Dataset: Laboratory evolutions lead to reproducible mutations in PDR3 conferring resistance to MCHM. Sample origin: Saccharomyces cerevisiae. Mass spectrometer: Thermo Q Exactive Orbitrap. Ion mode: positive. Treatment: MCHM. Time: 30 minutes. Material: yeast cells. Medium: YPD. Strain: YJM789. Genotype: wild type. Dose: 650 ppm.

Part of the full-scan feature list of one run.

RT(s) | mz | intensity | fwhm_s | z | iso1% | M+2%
121 | 276.156 | 7.3e5 | 3 | - | - | -
121 | 536.245 | 6.6e5 | 4 | - | - | -
121 | 515.246 | 4.0e5 | 5 | - | - | -
121 | 58.066 | 3.1e5 | 5 | - | - | -
121 | 141.066 | 2.5e5 | 4 | - | - | -
121 | 444.209 | 2.3e5 | 5 | - | - | -
121 | 60.082 | 2.3e5 | 20 | - | - | -
121 | 115.051 | 1.9e5 | 23 | - | - | -
121 | 360.363 | 1.6e5 | 18 | - | - | -
121 | 398.203 | 1.4e5 | 3 | - | - | -
122 | 277.103 | 1.9e6 | 3 | - | - | -
122 | 450.199 | 1.5e6 | 3 | - | - | -
122 | 198.085 | 1.3e6 | 3 | - | - | -
122 | 400.219 | 1.1e6 | 7 | 1 | 18 | -
122 | 169.097 | 9.5e5 | 3 | - | - | -
122 | 644.325 | 8.1e5 | 3 | - | - | -
122 | 113.071 | 5.4e5 | 4 | - | - | -
122 | 70.066 | 4.6e5 | 12 | - | - | -
122 | 237.091 | 4.4e5 | 3 | - | - | -
123 | 328.174 | 1.4e6 | 4 | 2 | 27 | -
123 | 677.324 | 1.3e6 | 4 | 1 | 29 | -
123 | 377.149 | 1.0e6 | 3 | - | - | -
123 | 275.135 | 9.8e5 | 4 | - | - | -
123 | 298.101 | 8.9e5 | 3 | - | - | -
123 | 510.218 | 7.4e5 | 4 | - | - | -
123 | 491.209 | 6.2e5 | 3 | - | - | -
123 | 570.289 | 4.7e5 | 3 | - | - | -
123 | 419.177 | 2.3e5 | 4 | - | - | -
123 | 243.145 | 1.9e5 | 6 | - | - | -
123 | 100.076 | 1.7e5 | 25 | - | - | -
123 | 667.342 | 1.7e5 | 3 | - | - | -
123 | 462.219 | 1.5e5 | 3 | - | - | -
123 | 113.035 | 1.2e5 | 21 | - | - | -
123 | 519.205 | 1.1e6 | 3 | - | - | -
123 | 495.218 | 9.1e5 | 3 | - | - | -
123 | 223.075 | 8.4e5 | 3 | - | - | -
123 | 673.352 | 8.1e5 | 3 | - | - | -
123 | 402.199 | 8.0e5 | 3 | - | - | -
123 | 416.214 | 5.3e5 | 5 | - | - | -
123 | 230.114 | 5.2e5 | 4 | - | - | -
123 | 416.178 | 4.4e5 | 3 | - | - | -
123 | 293.148 | 4.3e5 | 3 | - | - | -
123 | 452.176 | 3.8e5 | 2 | - | - | -
123 | 113.518 | 3.2e5 | 36 | - | - | -
123 | 545.257 | 3.2e5 | 7 | - | - | -
123 | 282.118 | 2.1e5 | 8 | - | - | -
123 | 431.214 | 1.8e5 | 9 | - | - | -
123 | 404.214 | 1.2e5 | 5 | - | - | -
124 | 173.056 | 7.6e5 | 3 | - | - | -
124 | 347.156 | 5.0e5 | 5 | - | - | -
124 | 246.109 | 3.3e5 | 2 | - | - | -
124 | 245.077 | 3.2e5 | 4 | - | - | -
124 | 122.082 | 2.1e5 | 6 | - | - | -
124 | 287.135 | 2.0e5 | 5 | - | - | -
124 | 114.517 | 2.0e5 | 34 | - | - | -
124 | 127.051 | 2.0e5 | 3 | - | - | -
124 | 256.176 | 1.8e5 | 27 | - | - | -
124 | 448.204 | 1.2e5 | 6 | - | - | -
124 | 189.980 | 1.1e5 | 22 | - | - | -
124 | 276.181 | 9.4e4 | 18 | - | - | -
124 | 525.304 | 9.2e4 | 6 | - | - | -
124 | 279.159 | 8.9e4 | 10 | - | - | -
125 | 318.130 | 2.0e6 | 3 | - | - | -
125 | 310.114 | 1.3e6 | 5 | 1 | 13 | -
125 | 361.172 | 1.0e6 | 6 | 1 | 13 | -
125 | 556.273 | 9.7e5 | 4 | 1 | 23 | -
125 | 336.311 | 6.3e5 | 39 | - | - | -
125 | 726.379 | 3.1e5 | 4 | - | - | -
125 | 558.289 | 3.0e5 | 6 | - | - | -
125 | 343.173 | 2.4e5 | 6 | - | - | -
125 | 275.258 | 1.2e5 | 27 | - | - | -
125 | 309.130 | 1.1e5 | 5 | - | - | -
125 | 306.191 | 1.0e5 | 25 | - | - | -
125 | 437.193 | 9.7e4 | 7 | - | - | -
126 | 584.305 | 1.9e6 | 4 | 1 | 27 | -
126 | 431.225 | 1.9e6 | 3 | - | - | -
126 | 388.183 | 1.9e6 | 4 | - | - | -
126 | 376.183 | 1.7e6 | 4 | - | - | -
126 | 359.156 | 1.6e6 | 3 | - | - | -
126 | 234.098 | 1.2e6 | 5 | - | - | -
126 | 501.231 | 8.6e5 | 4 | - | - | -
126 | 606.286 | 8.5e5 | 3 | - | - | -
126 | 592.784 | 6.4e5 | 4 | 2 | 65 | -
126 | 331.162 | 4.2e5 | 12 | - | - | -
126 | 172.108 | 3.0e5 | 3 | - | - | -
126 | 450.256 | 2.7e5 | 2 | - | - | -
126 | 268.176 | 2.4e5 | 42 | - | - | -
126 | 410.165 | 1.6e5 | 4 | - | - | -
126 | 292.150 | 1.3e5 | 6 | - | - | -
126 | 151.097 | 1.1e5 | 26 | - | - | -
127 | 447.219 | 8.0e5 | 2 | - | - | -
127 | 306.094 | 6.2e5 | 5 | - | - | -
127 | 441.738 | 5.3e5 | 4 | - | - | -
127 | 642.309 | 4.6e5 | 5 | 1 | 37 | -
127 | 550.119 | 3.6e5 | 4 | - | - | -
127 | 305.146 | 3.6e5 | 5 | - | - | -
127 | 260.053 | 3.3e5 | 7 | - | - | -
127 | 720.368 | 1.9e5 | 4 | - | - | -
127 | 381.188 | 1.1e5 | 10 | - | - | -
127 | 420.259 | 9.7e4 | 8 | - | - | -
127 | 523.325 | 8.8e4 | 8 | - | - | -
127 | 399.251 | 8.3e4 | 14 | - | - | -
127 | 180.087 | 2.0e6 | 5 | 1 | 8 | -
127 | 487.252 | 1.7e6 | 4 | - | - | -
127 | 506.192 | 9.9e5 | 3 | - | - | -
127 | 299.172 | 8.4e5 | 3 | - | - | -
127 | 306.130 | 7.8e5 | 10 | 1 | 12 | -
127 | 496.264 | 6.0e5 | 5 | 2 | 48 | -
127 | 294.112 | 5.8e5 | 6 | - | - | -
127 | 249.072 | 5.4e5 | 7 | - | - | -
127 | 333.141 | 4.7e5 | 4 | - | - | -
127 | 404.178 | 4.3e5 | 3 | - | - | -
127 | 387.188 | 3.0e5 | 3 | - | - | -
127 | 359.193 | 2.5e5 | 3 | - | - | -
127 | 507.255 | 1.4e5 | 3 | - | - | -
127 | 483.257 | 1.1e5 | 4 | - | - | -
127 | 134.081 | 1.0e5 | 24 | - | - | -
127 | 142.939 | 1.0e5 | 5 | - | - | -
127 | 212.150 | 8.1e4 | 9 | - | - | -
127 | 283.152 | 7.5e4 | 5 | - | - | -
128 | 315.167 | 1.5e6 | 3 | - | - | -
128 | 145.061 | 1.3e6 | 3 | - | - | -
128 | 487.215 | 7.6e5 | 6 | 1 | 26 | -
128 | 223.075 | 6.8e5 | 4 | - | - | -
128 | 377.167 | 4.1e5 | 4 | - | - | -
128 | 375.151 | 3.4e5 | 3 | - | - | -
128 | 217.082 | 3.2e5 | 4 | - | - | -
128 | 278.135 | 3.0e5 | 6 | - | - | -
128 | 335.074 | 2.7e5 | 5 | - | - | -
128 | 710.347 | 2.7e5 | 3 | - | - | -
128 | 334.125 | 2.0e5 | 4 | - | - | -
128 | 221.170 | 1.8e5 | 3 | - | - | -
128 | 345.141 | 1.8e5 | 5 | - | - | -
128 | 337.314 | 1.3e5 | 24 | - | - | -
128 | 367.172 | 1.0e5 | 6 | - | - | -
129 | 602.279 | 1.9e6 | 5 | - | - | -
129 | 603.282 | 1.7e6 | 4 | 1 | 25 | -
129 | 712.363 | 1.6e6 | 3 | 1 | 36 | -
129 | 705.321 | 1.2e6 | 4 | 1 | 42 | -
129 | 400.194 | 9.9e5 | 3 | - | - | -
129 | 285.167 | 8.7e5 | 3 | - | - | -
129 | 625.263 | 8.6e5 | 4 | 1 | 28 | -
129 | 385.170 | 6.8e5 | 3 | - | - | -
129 | 302.144 | 6.6e5 | 3 | 2 | 29 | -
129 | 734.345 | 6.0e5 | 3 | - | - | -
129 | 358.172 | 5.7e5 | 6 | - | - | -
129 | 697.352 | 4.1e5 | 3 | - | - | -
129 | 641.326 | 3.4e5 | 3 | - | - | -
129 | 356.685 | 2.9e5 | 2 | - | - | -
129 | 373.172 | 2.6e5 | 6 | - | - | -
129 | 129.055 | 2.3e5 | 9 | - | - | -
129 | 360.188 | 2.0e5 | 14 | - | - | -
129 | 624.260 | 1.3e5 | 4 | - | - | -
129 | 141.091 | 1.1e5 | 25 | - | - | -
129 | 83.083 | 1.1e5 | 3 | - | - | -
129 | 111.056 | 9.7e4 | 8 | - | - | -
130 | 579.245 | 1.6e6 | 3 | - | - | -
130 | 164.092 | 1.5e6 | 4 | - | - | -
130 | 524.776 | 6.3e5 | 5 | 2 | 49 | -
130 | 476.199 | 2.3e5 | 6 | - | - | -
130 | 541.262 | 1.6e5 | 4 | - | - | -
130 | 535.767 | 1.3e5 | 3 | - | - | -
130 | 389.167 | 1.0e5 | 6 | - | - | -
130 | 72.045 | 8.7e4 | 4 | - | - | -
130 | 202.071 | 8.4e4 | 3 | - | - | -
131 | 613.295 | 1.7e6 | 3 | 1 | 31 | -
131 | 600.781 | 1.3e6 | 4 | 2 | 63 | -
131 | 266.124 | 1.2e6 | 4 | - | - | -
131 | 238.092 | 1.1e6 | 6 | - | - | -
131 | 187.072 | 8.3e5 | 4 | - | - | -
131 | 511.252 | 7.7e5 | 6 | 1 | 25 | -
131 | 319.125 | 4.4e5 | 6 | - | - | -
131 | 226.080 | 4.3e5 | 3 | - | - | -
131 | 651.802 | 4.3e5 | 3 | - | - | -
131 | 297.117 | 3.9e5 | 3 | - | - | -
131 | 635.276 | 3.7e5 | 4 | - | - | -
131 | 344.156 | 3.1e5 | 4 | - | - | -
131 | 434.188 | 2.9e5 | 5 | - | - | -
131 | 395.168 | 2.5e5 | 4 | - | - | -
131 | 600.299 | 2.3e5 | 3 | - | - | -
131 | 320.146 | 2.2e5 | 3 | - | - | -
131 | 436.181 | 1.6e5 | 4 | - | - | -
131 | 250.092 | 1.5e5 | 11 | - | - | -
131 | 583.285 | 1.5e5 | 3 | - | - | -
131 | 557.257 | 1.5e5 | 3 | - | - | -
131 | 83.039 | 1.1e5 | 17 | - | - | -
131 | 372.188 | 1.5e6 | 4 | 1 | 13 | -
131 | 220.082 | 1.3e6 | 6 | - | - | -
131 | 257.161 | 9.6e5 | 3 | - | - | -
131 | 626.315 | 6.8e5 | 3 | 1 | 29 | -
131 | 268.103 | 5.1e5 | 7 | - | - | -
131 | 313.661 | 4.8e5 | 3 | - | - | -
131 | 744.353 | 3.7e5 | 5 | - | - | -
131 | 353.157 | 2.8e5 | 3 | - | - | -
131 | 281.161 | 1.5e5 | 3 | - | - | -
131 | 249.091 | 1.1e5 | 4 | - | - | -
132 | 526.263 | 2.1e6 | 3 | 1 | 25 | -
132 | 629.289 | 1.9e6 | 3 | 1 | 29 | -
132 | 315.148 | 1.5e6 | 3 | 2 | 27 | -
132 | 429.210 | 1.1e6 | 4 | 1 | 21 | -
132 | 391.146 | 8.8e5 | 4 | - | - | -
132 | 319.161 | 8.0e5 | 3 | - | - | -
132 | 588.263 | 6.5e5 | 4 | 1 | 23 | -
132 | 650.278 | 5.6e5 | 3 | - | - | -
132 | 507.218 | 4.6e5 | 5 | - | - | -
132 | 432.209 | 3.1e5 | 2 | - | - | -
132 | 377.131 | 2.7e5 | 5 | - | - | -
132 | 295.114 | 2.6e5 | 10 | - | - | -
132 | 83.072 | 2.5e5 | 19 | - | - | -
132 | 364.136 | 2.0e5 | 2 | - | - | -
132 | 471.220 | 1.9e5 | 4 | - | - | -
132 | 296.098 | 1.8e5 | 14 | - | - | -
132 | 384.188 | 1.7e5 | 5 | - | - | -
132 | 489.231 | 1.6e5 | 3 | - | - | -
133 | 173.056 | 1.7e6 | 3 | - | - | -
133 | 299.082 | 1.4e6 | 3 | 2 | 25 | -
133 | 486.231 | 1.0e6 | 5 | 1 | 23 | -
133 | 535.236 | 9.9e5 | 4 | - | - | -
133 | 427.722 | 4.7e5 | 4 | - | - | -
133 | 264.119 | 4.4e5 | 4 | - | - | -
133 | 729.342 | 4.3e5 | 3 | - | - | -
133 | 613.152 | 3.0e5 | 3 | - | - | -
133 | 152.057 | 2.9e5 | 4 | - | - | -
133 | 274.140 | 2.5e5 | 2 | - | - | -
133 | 504.745 | 2.3e5 | 3 | - | - | -
133 | 423.193 | 2.2e5 | 3 | - | - | -
133 | 435.172 | 2.0e5 | 3 | - | - | -
133 | 149.024 | 1.3e5 | 29 | - | - | -
133 | 314.096 | 1.2e5 | 3 | - | - | -
133 | 127.051 | 1.2e5 | 4 | - | - | -
133 | 364.065 | 1.1e5 | 20 | - | - | -
133 | 369.188 | 7.9e4 | 6 | - | - | -
134 | 189.087 | 1.5e6 | 4 | - | - | -
134 | 504.262 | 1.4e6 | 4 | 2 | 49 | -
134 | 378.182 | 1.2e6 | 3 | 2 | 40 | -
134 | 519.205 | 1.1e6 | 4 | 1 | 21 | -
134 | 473.236 | 9.2e5 | 3 | - | - | -
134 | 332.157 | 8.0e5 | 4 | - | - | -
134 | 713.347 | 7.2e5 | 3 | 1 | 36 | -
134 | 339.128 | 6.3e5 | 3 | - | - | -
134 | 336.140 | 6.2e5 | 4 | - | - | -
134 | 456.209 | 6.0e5 | 3 | - | - | -
134 | 501.230 | 4.2e5 | 4 | - | - | -
134 | 374.167 | 3.0e5 | 4 | - | - | -
134 | 357.177 | 2.8e5 | 4 | - | - | -
134 | 515.252 | 2.6e5 | 3 | - | - | -
134 | 560.294 | 2.6e5 | 2 | - | - | -
134 | 639.310 | 2.5e5 | 4 | - | - | -
134 | 274.104 | 1.9e5 | 3 | - | - | -
134 | 634.284 | 1.4e5 | 7 | - | - | -
135 | 578.261 | 1.2e6 | 4 | - | - | -
135 | 258.156 | 1.0e6 | 6 | 1 | 9 | -
135 | 305.146 | 6.1e5 | 3 | - | - | -
135 | 594.289 | 5.7e5 | 4 | - | - | -
135 | 618.274 | 5.5e5 | 3 | - | - | -
135 | 697.314 | 4.3e5 | 4 | - | - | -
135 | 272.124 | 4.1e5 | 3 | - | - | -
135 | 335.064 | 3.5e5 | 11 | - | - | -
135 | 612.300 | 2.5e5 | 4 | - | - | -
135 | 565.223 | 2.4e5 | 3 | - | - | -
135 | 279.630 | 2.2e5 | 3 | - | - | -
135 | 349.161 | 1.7e5 | 4 | - | - | -
135 | 355.246 | 7.5e4 | 7 | - | - | -
135 | 525.304 | 7.0e4 | 12 | - | - | -
135 | 558.252 | 2.0e6 | 4 | 1 | 26 | -
135 | 542.258 | 1.4e6 | 4 | 1 | 18 | -
135 | 367.136 | 9.0e5 | 4 | - | - | -
135 | 492.194 | 7.8e5 | 3 | - | - | -
135 | 278.098 | 7.2e5 | 3 | - | - | -
135 | 608.778 | 6.3e5 | 3 | 2 | 67 | -
135 | 331.161 | 4.3e5 | 4 | - | - | -
135 | 573.268 | 3.2e5 | 3 | - | - | -
135 | 345.221 | 3.2e5 | 4 | - | - | -
135 | 635.278 | 2.4e5 | 4 | - | - | -
135 | 454.278 | 2.2e5 | 6 | - | - | -
135 | 490.215 | 2.2e5 | 4 | - | - | -
135 | 602.260 | 2.1e5 | 4 | - | - | -
135 | 307.151 | 1.7e5 | 4 | - | - | -
135 | 309.130 | 1.7e5 | 4 | - | - | -
135 | 227.643 | 1.6e5 | 5 | - | - | -
135 | 129.582 | 1.5e5 | 3 | - | - | -
135 | 564.239 | 1.4e5 | 3 | - | - | -
135 | 255.145 | 1.3e5 | 4 | - | - | -
135 | 100.040 | 1.1e5 | 18 | - | - | -
135 | 61.034 | 1.0e5 | 25 | - | - | -
136 | 388.183 | 1.7e6 | 4 | 1 | 13 | -
136 | 402.199 | 1.6e6 | 3 | - | - | -
136 | 261.120 | 1.3e6 | 6 | - | - | -
136 | 532.773 | 1.2e6 | 3 | 2 | 56 | -
136 | 503.210 | 4.7e5 | 5 | - | - | -
136 | 415.194 | 3.8e5 | 3 | - | - | -
136 | 600.262 | 3.8e5 | 4 | - | - | -
136 | 458.188 | 3.5e5 | 3 | - | - | -
136 | 349.136 | 3.2e5 | 6 | - | - | -
136 | 459.220 | 3.2e5 | 3 | - | - | -
136 | 559.286 | 2.8e5 | 4 | 2 | 72 | -
136 | 410.165 | 2.3e5 | 4 | - | - | -
136 | 259.140 | 1.4e5 | 6 | - | - | -
136 | 322.125 | 1.2e5 | 3 | - | - | -
136 | 131.082 | 1.2e5 | 11 | - | - | -
136 | 131.035 | 9.1e4 | 6 | - | - | -
137 | 521.221 | 9.7e5 | 3 | - | - | -
137 | 445.204 | 7.5e5 | 4 | 1 | 16 | -
137 | 599.279 | 7.4e5 | 3 | - | - | -
137 | 502.245 | 6.3e5 | 6 | - | - | -
137 | 259.129 | 6.3e5 | 4 | - | - | -
137 | 277.140 | 5.4e5 | 5 | - | - | -
137 | 691.303 | 4.5e5 | 3 | - | - | -
137 | 329.193 | 3.8e5 | 5 | - | - | -
137 | 596.229 | 3.1e5 | 3 | - | - | -
137 | 671.300 | 3.1e5 | 4 | - | - | -
137 | 434.152 | 2.4e5 | 6 | - | - | -
137 | 192.598 | 9.2e4 | 3 | - | - | -
137 | 145.097 | 8.9e4 | 5 | - | - | -
137 | 139.988 | 7.5e4 | 7 | - | - | -
137 | 72.045 | 7.1e4 | 6 | - | - | -
137 | 309.227 | 6.7e4 | 8 | - | - | -
138 | 220.093 | 1.7e6 | 4 | - | - | -
138 | 669.321 | 1.2e6 | 4 | 1 | 30 | -
138 | 575.286 | 9.0e5 | 4 | - | - | -
138 | 303.130 | 9.0e5 | 3 | - | - | -
138 | 454.727 | 7.1e5 | 3 | 2 | 47 | -
138 | 348.071 | 6.8e5 | 18 | 1 | 11 | -
138 | 515.222 | 4.8e5 | 3 | - | - | -
138 | 586.280 | 3.8e5 | 4 | - | - | -
138 | 530.258 | 3.3e5 | 3 | - | - | -
138 | 335.156 | 2.8e5 | 4 | - | - | -
138 | 291.130 | 2.8e5 | 10 | - | - | -
138 | 529.226 | 2.6e5 | 3 | - | - | -
138 | 572.267 | 2.6e5 | 5 | - | - | -
138 | 523.214 | 2.4e5 | 3 | - | - | -
138 | 418.193 | 2.3e5 | 2 | - | - | -
138 | 239.149 | 1.8e5 | 39 | - | - | -
138 | 420.259 | 1.0e5 | 13 | - | - | -
138 | 169.086 | 8.7e4 | 12 | - | - | -
139 | 295.074 | 1.2e6 | 3 | - | - | -
139 | 731.853 | 6.9e5 | 3 | 2 | 67 | -
139 | 305.110 | 5.6e5 | 4 | - | - | -
139 | 247.104 | 5.0e5 | 4 | - | - | -
139 | 251.626 | 4.1e5 | 5 | - | - | -
139 | 742.844 | 3.7e5 | 3 | - | - | -
139 | 740.366 | 3.6e5 | 3 | - | - | -
139 | 604.258 | 3.5e5 | 3 | - | - | -
139 | 589.141 | 2.4e5 | 3 | - | - | -
139 | 295.576 | 2.0e5 | 3 | - | - | -
139 | 587.250 | 1.6e5 | 3 | - | - | -
139 | 262.173 | 1.2e5 | 28 | - | - | -
139 | 330.060 | 1.2e5 | 5 | - | - | -
139 | 100.012 | 1.1e5 | 24 | - | - | -
139 | 415.211 | 8.4e4 | 10 | - | - | -
139 | 568.273 | 2.0e6 | 4 | 1 | 28 | 6
139 | 348.669 | 1.9e6 | 4 | 2 | 34 | -
139 | 696.332 | 1.8e6 | 4 | 1 | 33 | -
139 | 573.252 | 1.3e6 | 3 | - | - | -
139 | 184.074 | 1.2e6 | 14 | 1 | 6 | -
139 | 284.640 | 1.0e6 | 3 | 2 | 26 | -
139 | 404.178 | 8.7e5 | 3 | - | - | -
139 | 517.226 | 5.8e5 | 8 | 1 | 24 | -
139 | 287.077 | 5.3e5 | 3 | - | - | -
139 | 136.062 | 4.9e5 | 10 | - | - | -
139 | 392.186 | 3.8e5 | 2 | - | - | -
139 | 357.675 | 3.5e5 | 3 | - | - | -
139 | 714.342 | 2.9e5 | 3 | - | - | -
139 | 452.175 | 2.7e5 | 3 | - | - | -
139 | 718.313 | 2.7e5 | 3 | - | - | -
139 | 655.304 | 2.3e5 | 4 | - | - | -
139 | 287.130 | 2.3e5 | 3 | - | - | -
139 | 338.058 | 1.3e5 | 10 | - | - | -
139 | 152.995 | 9.4e4 | 16 | - | - | -
140 | 393.144 | 1.4e6 | 3 | - | - | -
140 | 170.066 | 8.6e5 | 4 | - | - | -
140 | 715.832 | 6.4e5 | 4 | 2 | 72 | -
140 | 213.582 | 4.3e5 | 3 | - | - | -
140 | 194.066 | 3.5e5 | 3 | - | - | -
140 | 630.271 | 2.1e5 | 3 | - | - | -
140 | 326.052 | 2.1e5 | 6 | - | - | -
140 | 324.059 | 1.8e5 | 11 | - | - | -
140 | 83.066 | 1.5e5 | 10 | - | - | -
140 | 663.258 | 1.2e5 | 4 | - | - | -
141 | 629.290 | 1.9e6 | 4 | 1 | 27 | -
141 | 333.141 | 1.7e6 | 3 | - | - | -
141 | 180.087 | 1.1e6 | 4 | - | - | -
141 | 567.284 | 1.0e6 | 4 | 2 | 65 | -
141 | 689.274 | 5.4e5 | 4 | 1 | 28 | -
141 | 211.108 | 5.2e5 | 3 | - | - | -
141 | 433.167 | 4.9e5 | 4 | - | - | -
141 | 613.294 | 4.5e5 | 3 | - | - | -
141 | 490.178 | 3.6e5 | 3 | - | - | -
141 | 315.148 | 3.6e5 | 4 | - | - | -
141 | 651.270 | 2.9e5 | 3 | - | - | -
141 | 271.632 | 2.5e5 | 3 | - | - | -
141 | 319.150 | 2.4e5 | 4 | - | - | -
141 | 616.257 | 2.3e5 | 5 | - | - | -
141 | 497.733 | 2.0e5 | 4 | - | - | -
141 | 578.275 | 1.9e5 | 3 | - | - | -
141 | 240.153 | 1.6e5 | 4 | - | - | -
141 | 348.151 | 9.5e4 | 5 | - | - | -
142 | 687.295 | 1.5e6 | 4 | 1 | 31 | -
142 | 576.351 | 9.0e5 | 4 | 1 | 38 | -
142 | 305.645 | 8.9e5 | 5 | 2 | 34 | -
